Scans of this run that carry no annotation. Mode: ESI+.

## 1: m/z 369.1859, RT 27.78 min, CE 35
strong (>30%): 351.2103 323.0639 327.2346 189.1289
medium (5-30%): 333.1024 307.2496 237.1438 255.3119 308.9081 360.0299 279.2017 220.0186 172.9685 352.2312 170.9891 261.1956 155.9978 269.1894 312.9752 207.0568 267.2367 347.2040 209.8477 252.1822 340.9704 204.8693 310.2418 132.9174

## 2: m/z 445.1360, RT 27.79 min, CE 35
strong (>30%): 283.1718
medium (5-30%): 427.4646
weak (<5%): 438.8442 378.2890 426.1725 334.0258 429.7685 435.9778 428.9452 407.2650 362.0418 322.3424 366.8193 409.0951 325.1223 312.1392 423.0692 197.0277 360.1526 413.2745 279.0476 294.1820 296.3330 255.0646 316.1306 232.1300 369.3933 307.2920

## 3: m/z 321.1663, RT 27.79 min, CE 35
strong (>30%): 236.1820
weak (<5%): 262.2375 303.1281

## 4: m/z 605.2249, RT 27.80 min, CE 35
strong (>30%): 587.2535 427.4436 561.1618 241.2520 416.4902 505.2867 318.0892 365.1509 517.1407 569.1547 244.0338 447.6522 472.4457 492.2105
medium (5-30%): 388.2094 454.7222 479.2277 430.8516 501.0095 422.4304 419.2404 440.2678 308.1641 401.2999

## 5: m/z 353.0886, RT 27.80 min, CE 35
strong (>30%): 190.9743 189.9803
medium (5-30%): 171.9335 172.9757
weak (<5%): 335.1461 189.0278 343.8768

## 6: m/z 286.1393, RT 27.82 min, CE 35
strong (>30%): 139.9761 267.9719
medium (5-30%): 129.0126 111.9805 147.0326 269.1123 239.9533
weak (<5%): 124.1086 241.0712 157.0004 100.8841 243.1380 130.0570 271.0646 213.1955 233.9720 250.1819 258.2961 157.9772

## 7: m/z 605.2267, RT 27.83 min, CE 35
strong (>30%): 587.3306 241.0542
medium (5-30%): 595.9000 472.2019 367.2362 410.1205 402.3240 561.0859 311.0132 305.3753 262.2912 530.0801 458.0689 401.2437 220.7825 285.1682 497.5438 255.0426 515.2841 283.2434 543.2723 569.4465 370.2011 398.8984 431.0491 365.0280 207.8776 492.0101

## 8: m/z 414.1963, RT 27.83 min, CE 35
strong (>30%): 397.1837 200.0560 218.0932 253.2577
medium (5-30%): 379.7707 296.1521 379.0482 265.0080 398.0653 340.1536 199.1169 217.1404 259.1111 368.6867 286.1918 249.1951 230.0786 354.4377 362.1389 372.8658 294.8634 369.3000 153.0352 268.0905 310.2724 391.1878 137.1523 328.3431

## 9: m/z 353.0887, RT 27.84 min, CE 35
strong (>30%): 191.0008 190.0326
medium (5-30%): 173.0263 171.9767
weak (<5%): 335.2001

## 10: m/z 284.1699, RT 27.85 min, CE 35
strong (>30%): 266.9161 266.1735 239.0738 270.0211 109.0336
medium (5-30%): 238.0650 230.9663 224.2364 105.1152 247.2873 94.9783 120.9370 123.0263 93.0853 261.1824 162.8967 227.1389 186.9783 127.0379 209.0239 252.3028 148.0148 166.8595 256.2463 150.9645 134.8922 176.9956 229.1348

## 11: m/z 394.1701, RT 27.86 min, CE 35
strong (>30%): 215.0483 179.0364
medium (5-30%): 376.0943 232.0272 196.8948 311.0933
weak (<5%): 376.9679 322.9969 335.2086 350.1575 147.0682 340.9337 119.0813 304.7490 340.1921 349.2335 218.9609 335.8382 209.1653 385.9958 251.1683 385.1895 314.1535

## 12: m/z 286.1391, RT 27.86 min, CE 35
strong (>30%): 139.9792 268.0236 128.9893
medium (5-30%): 111.8684 147.0312 269.1877 240.0305
weak (<5%): 100.9163 157.0676 124.0885 271.1431 241.0356 129.9508 276.8745 256.2315 197.1279 244.0959 250.1413 155.1227 168.1642 245.0252 258.1053

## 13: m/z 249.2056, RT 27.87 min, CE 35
strong (>30%): 173.0122 231.0748 150.0788 203.0576
medium (5-30%): 116.9794 217.0728 175.1319 193.1154 122.9584 204.9907 190.8859 189.1243 232.2820 104.9867 100.9878 221.1398 213.1168 225.8692 204.1775
weak (<5%): 207.0094 239.9943 187.2019 150.9686 218.0280 191.8560 148.9867 176.9481 121.1271

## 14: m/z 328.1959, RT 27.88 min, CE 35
strong (>30%): 120.9825
medium (5-30%): 103.0700 282.3094
weak (<5%): 310.1773 283.0632 148.9405 309.2058

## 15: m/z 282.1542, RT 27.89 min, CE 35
strong (>30%): 266.2071 269.9672 248.2795 238.1750
medium (5-30%): 249.0908 267.0090 239.2063 94.9813 256.2645 135.1192 149.1413 191.1816 233.0876 242.1766 240.1177 152.1284 223.9443 133.1629 231.2130 162.8555 164.0833 109.1460 105.0356 236.7892 267.9117 223.1793 109.9771 242.9829

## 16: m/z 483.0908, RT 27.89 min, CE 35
strong (>30%): 307.0934
medium (5-30%): 354.1580
weak (<5%): 465.0934 435.1911 423.8440 333.2515 308.1507 302.1753 268.9553

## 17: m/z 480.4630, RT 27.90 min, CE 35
strong (>30%): 265.0447 168.9887 330.9012 300.8650 462.0087 235.0585 282.9788
medium (5-30%): 348.2690 317.9460 436.2196 193.0538 329.8782 312.1495 150.9721 247.1582 295.2506 463.3233 416.3623 431.3036 150.0331 462.7108 375.9199 435.1759 241.0662 451.0108 325.0204 419.8943 216.9723

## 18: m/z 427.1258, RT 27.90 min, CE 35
strong (>30%): 410.0977
medium (5-30%): 370.8940 266.1372 224.9961 419.3600 327.8008 393.2447 392.3148 248.1518 352.6915 286.8472 338.8781 339.8606 279.6953 351.2658 297.0881 330.7124 296.3331 198.7818 232.0150 363.6706 268.9899 252.0529
weak (<5%): 278.9012 136.1749 410.7184 313.3397 130.9085

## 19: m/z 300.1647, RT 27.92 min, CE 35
strong (>30%): 120.9655
medium (5-30%): 102.9729
weak (<5%): 138.0437 286.0959 88.9417 246.0529

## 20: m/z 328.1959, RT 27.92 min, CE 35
strong (>30%): 120.9085
medium (5-30%): 282.9717 103.0437
weak (<5%): 282.1053 310.2488 309.1463 166.0647

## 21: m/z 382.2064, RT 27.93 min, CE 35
strong (>30%): 253.0864
medium (5-30%): 236.0209 364.1277 166.9771 292.9787 307.1749
weak (<5%): 218.0336 149.0973 220.2314 311.2550 164.1142 329.0227

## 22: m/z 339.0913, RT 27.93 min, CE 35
strong (>30%): 321.2311 177.0462 303.1205 293.0870
medium (5-30%): 295.0364 249.7951 279.1972 329.9692 162.9064 174.8721 298.0052 237.0441 309.1467 322.3305 285.0332 251.0727 297.0763 324.3724 116.9114 179.0315 202.9806 186.2049 169.0816 258.1357 145.8311 261.1264 236.2589 311.2244

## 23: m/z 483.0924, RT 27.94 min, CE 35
strong (>30%): 307.0908
medium (5-30%): 354.2726
weak (<5%): 465.1143 321.2628 325.1359 296.2368 464.3723 376.9130 427.0129 338.3250 251.0556 407.4353 320.2677 454.8389 336.2828 285.0284 201.0843 149.0735

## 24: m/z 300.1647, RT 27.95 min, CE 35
strong (>30%): 120.9558
medium (5-30%): 281.7099
weak (<5%): 103.0031 137.9571 89.0188

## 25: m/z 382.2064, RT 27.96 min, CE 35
strong (>30%): 253.1906 236.0594
medium (5-30%): 292.9429 307.1503 166.9008 364.1106 218.0314 149.0390
weak (<5%): 220.2236 235.1566 292.1922 164.0627 329.1490 201.9931 121.1401 345.6716 213.0968 214.1742 289.1528 178.9769

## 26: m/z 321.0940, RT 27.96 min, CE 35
strong (>30%): 236.1358
medium (5-30%): 303.1564
weak (<5%): 277.2503 302.1403 297.8520 219.0359 198.9828 216.7732 158.9585 285.2021 233.1165 275.2200 147.0613 288.8896 286.2079 156.0995 163.1189 311.2307 157.0228 197.0061 205.1600

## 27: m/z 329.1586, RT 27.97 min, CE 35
strong (>30%): 120.9637 311.1506 122.0213 250.9201 252.9763
medium (5-30%): 271.2501 283.2274 312.1228 215.1864 268.2400 164.9577 174.9404 326.8418 231.0502 266.2180 104.0012 320.1983
weak (<5%): 255.3087 285.0369 243.0466 158.9262 190.0172 98.9680 249.2887 313.0396 297.3167 306.0514 128.9389

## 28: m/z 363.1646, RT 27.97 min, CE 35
strong (>30%): 345.0705
medium (5-30%): 201.2019 319.0422 244.9940 253.2180 198.0965 327.2411 296.9226 271.9070 182.8542 227.2679 271.2487 361.3912 249.0805 301.2550 166.1705
weak (<5%): 292.0576 328.0430 317.0772 213.0302

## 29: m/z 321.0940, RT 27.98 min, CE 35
strong (>30%): 236.1149
medium (5-30%): 303.0201 262.0402 144.8682
weak (<5%): 255.0408 285.1104 304.2213 286.0400 311.6908 278.9216 162.8510 275.0419 156.0760 215.2017 242.8358 257.1328 190.8909 231.1628 301.2362 126.9246 195.9314 261.0814 129.8954 197.0537 292.2344 182.1127 209.0383 232.7877

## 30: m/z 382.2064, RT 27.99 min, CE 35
strong (>30%): 254.0302 252.9857 365.2154 251.0394 237.0377 236.1364
medium (5-30%): 295.0633 308.1628 347.3694 330.2008 167.0537 374.0325 337.0638
weak (<5%): 168.0179 235.0875 302.1651 220.2041 164.0458 323.9669 366.1190 150.0766 137.1268 218.9214 265.2999 276.0171 368.1154 284.1321 149.0747

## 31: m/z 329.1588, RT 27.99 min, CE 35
strong (>30%): 120.9293 122.0259 311.0762
medium (5-30%): 250.8038 252.9689 312.1353 293.0917 270.8622 104.0601
weak (<5%): 167.1321 195.9598 289.8453 284.8486 299.1939 288.0295 320.7531 176.7964 215.1092 166.0324 174.9469 231.2831 287.3372 199.9625 268.8832 205.8815 140.8539 282.0590 284.1183

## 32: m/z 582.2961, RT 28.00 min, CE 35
strong (>30%): 563.9757 369.3011 334.1677 564.9088 361.8085 420.5106 432.3316 535.3316 475.3291 400.1656
medium (5-30%): 196.9934 313.0596 337.0394 461.9102 398.2686 190.9602 450.2125 476.4138 287.8289 416.8169

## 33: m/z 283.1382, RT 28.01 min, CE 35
strong (>30%): 265.2176 247.2493 237.0084
medium (5-30%): 95.0965 149.1156 132.9659 134.9497 205.1248 253.2352 139.0241 191.1773 120.9659 109.0397 165.0592 169.1065 255.1163 97.1118 177.1592 267.0208 194.7685 193.1111 106.9902 208.9281 224.8897
weak (<5%): 269.0812 213.0513 102.8941 263.1784

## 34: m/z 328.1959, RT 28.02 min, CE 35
strong (>30%): 120.9315 311.1393 121.9616
medium (5-30%): 252.9260 312.0699 250.9016 285.0841 269.8900 167.2050 271.0927
weak (<5%): 297.7781 203.1977 306.2230 148.9010 287.8573 280.8920 177.0698 163.1079 254.2296 301.0429 293.2379 151.0783 165.1209 255.9686 263.0433 230.0794 197.0021 267.0857

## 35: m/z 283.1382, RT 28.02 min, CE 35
strong (>30%): 265.1454 237.0726 247.1978
medium (5-30%): 148.9727 241.0425 121.0615 137.0061 133.0278 94.9810 177.1278 107.0556 163.1653 253.2680 213.2617
weak (<5%): 162.0058 121.9413 143.1361 169.1723 225.1422 274.1696 218.9714 126.9462 194.1442 221.1349 200.0078 179.9437 112.1261 187.0890

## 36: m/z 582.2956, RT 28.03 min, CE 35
strong (>30%): 546.0716 501.2603 481.0521 434.4538 564.0895 321.3070 338.2476 450.4813 482.4346 375.9042 459.0162 326.3347 541.0938 383.9724 453.3701 547.1381 277.0544 251.0316 458.1562 300.0251 271.1708
medium (5-30%): 416.9615 239.0725 441.3872 409.2368 418.8529 405.9225 356.2704

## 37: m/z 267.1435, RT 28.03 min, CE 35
strong (>30%): 249.1155 221.0440
medium (5-30%): 251.0058 203.0747 179.0701 207.1082 252.7875 119.9179 192.1073 224.9720 235.2972 224.0761 153.9289 251.9795 230.7574 241.1008 210.9786 144.8511
weak (<5%): 196.0988 169.0820 208.1228 123.0063

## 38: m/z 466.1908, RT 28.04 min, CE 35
strong (>30%): 422.0079 448.2044 303.9984 163.1684 412.7136 334.2139
medium (5-30%): 291.1120 390.9999 332.6776 311.1470 268.9351 343.2374 214.9262 319.2134 448.9303 240.1415 286.1734 401.7423 268.1414 429.9095 287.2252 325.0638 452.1825 361.6874 381.0036 420.3376 344.7790 447.3779

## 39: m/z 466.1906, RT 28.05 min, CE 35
strong (>30%): 422.2025 447.9073 162.9840 378.2370
medium (5-30%): 456.8915 304.1844 281.1022 363.3678 412.8284 314.8513 376.1016 343.3099 391.2275 334.2051 317.0433 449.0546 293.1835 420.0102 290.2159 275.0669 438.2020 319.2623 294.6825 380.3933 268.8468 154.9904 350.3730
weak (<5%): 433.8650

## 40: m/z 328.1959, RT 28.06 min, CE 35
strong (>30%): 120.9350 311.0842 121.9969 252.7858 312.0793
medium (5-30%): 282.9679 240.0612 102.9228 215.1947 285.2886 254.1202 177.0061 232.1311 165.0555 250.9474 283.8757 314.2209
weak (<5%): 146.9748 175.0356 268.2767 293.1538 248.0298 273.1479 178.9532 276.0595 288.1794 300.0696 227.0736

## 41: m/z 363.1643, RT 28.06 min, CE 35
strong (>30%): 345.1564
medium (5-30%): 319.0800 305.8669 315.0129 198.8382 298.1945 354.8145 245.2510 228.1453 179.9225 273.9930 347.0477 122.9435 259.0851 317.3517 296.8721 264.8047 336.0952 172.1651 187.0379 201.1209 114.0134 288.8835 140.0707 146.9251 182.9230
weak (<5%): 243.0652

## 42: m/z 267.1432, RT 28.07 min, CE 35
strong (>30%): 249.1555 221.1188 239.0682 251.0457
medium (5-30%): 207.2121 109.0195 179.0839 112.9852 213.0500 231.1012 252.9911 186.1367 195.2211 222.8849 140.8529 137.8900 123.0926
weak (<5%): 105.0932 120.0811 250.1173 209.0293 201.1993 205.0365 182.9112 153.1395 99.1291

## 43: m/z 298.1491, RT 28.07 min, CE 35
strong (>30%): 280.1147 118.8938 166.0303
medium (5-30%): 261.9996 274.2311 252.0709 281.1281 263.0078 152.0294 268.2991 266.0185 136.0718 222.2058 270.0743 244.2623 175.0689 161.9121 227.8346 182.1224 226.0352 256.0775 223.9238 270.9589 213.0237 253.1408 101.0913 250.1988 267.3106

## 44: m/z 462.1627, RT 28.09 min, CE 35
strong (>30%): 426.7086
medium (5-30%): 444.2674 425.8965 193.1045 166.0513 250.7325 206.9147 300.1005 408.7057 443.1639 330.3611 286.2825
weak (<5%): 418.1663 231.2738 194.0516 246.9895 281.9804 424.3869 356.8604 445.4877 363.2900 416.1447 338.1009 131.9247 299.1294 354.9235 147.0277 177.9817

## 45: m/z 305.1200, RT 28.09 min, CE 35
strong (>30%): 143.0490
medium (5-30%): 287.1466 185.0399 202.9619 182.0134 259.1497
weak (<5%): 288.0765 286.0815 261.0162 297.3630 282.1475 244.8299 276.8564 268.9691 138.0225 244.2076 239.0420 215.9987 262.9485 124.1412 169.1511 237.0708 164.1674 230.9220 130.1137 137.1360 257.1686 281.1011

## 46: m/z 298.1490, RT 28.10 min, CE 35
strong (>30%): 280.1892 166.0282 252.1955 152.0105 263.0987
medium (5-30%): 118.9010 271.1246 274.7479 136.0607 223.9230 179.8024 155.8701 262.2673 269.0358 234.2704 284.1147 253.1439 266.0312 254.0333 282.1262 139.0939 167.8820 264.9456 283.1821 267.9464 211.1034 120.0919 187.8470

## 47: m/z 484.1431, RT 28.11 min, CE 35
strong (>30%): 189.9969
medium (5-30%): 143.9342 171.9457 466.2167 308.0862
weak (<5%): 307.0728 352.1888

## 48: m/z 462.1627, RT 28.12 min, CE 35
strong (>30%): 426.6727 425.9846
medium (5-30%): 444.1678 193.0609 207.0676 312.0956 250.8505 443.3002 424.8849 418.2148 330.0574 444.9831 166.1032 416.1738 300.1535 190.9169 299.0054
weak (<5%): 364.2153 408.3688 339.2816 439.7563 314.9955 286.0874 409.0039 355.0723 430.9960 298.0413 317.8107

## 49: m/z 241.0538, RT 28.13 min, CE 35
strong (>30%): 222.9617
medium (5-30%): 134.9746
weak (<5%): 100.9623 152.8411 82.9293

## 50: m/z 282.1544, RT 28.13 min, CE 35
strong (>30%): 136.0126 264.2282
medium (5-30%): 200.0517 222.9538 235.8884 265.0673 263.1807 236.9297 103.1083 191.8050 254.0444 241.2344 222.0968 255.1521 119.9943
weak (<5%): 229.0507 187.1806 245.2255 193.2222 118.0354 218.1882 217.0663 260.2330 238.2416 165.9713 221.1706 178.0131 149.1891

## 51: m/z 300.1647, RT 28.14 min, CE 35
strong (>30%): 286.0759 283.1767 120.9705 121.9780 283.8689
medium (5-30%): 292.0827 168.9947 255.0663 273.1740 287.2066 259.2285 247.1317
weak (<5%): 233.1564 144.9494 241.0088 213.2060 201.1611 243.2271 104.1075 88.9179 231.0827 189.9446 149.9982 295.1109 202.0666 249.8336 155.0684 205.1613

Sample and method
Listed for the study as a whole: Petroselinum crispum, blank sample
MS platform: LTQ-FT (Thermo Fisher Scientific)
This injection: cultivar: Paramount; tissue: shoot; organism: Petroselinum crispum; treatment: greenhouse grown, 34S labeled
Study: LC-MS analysis of parsley
Repository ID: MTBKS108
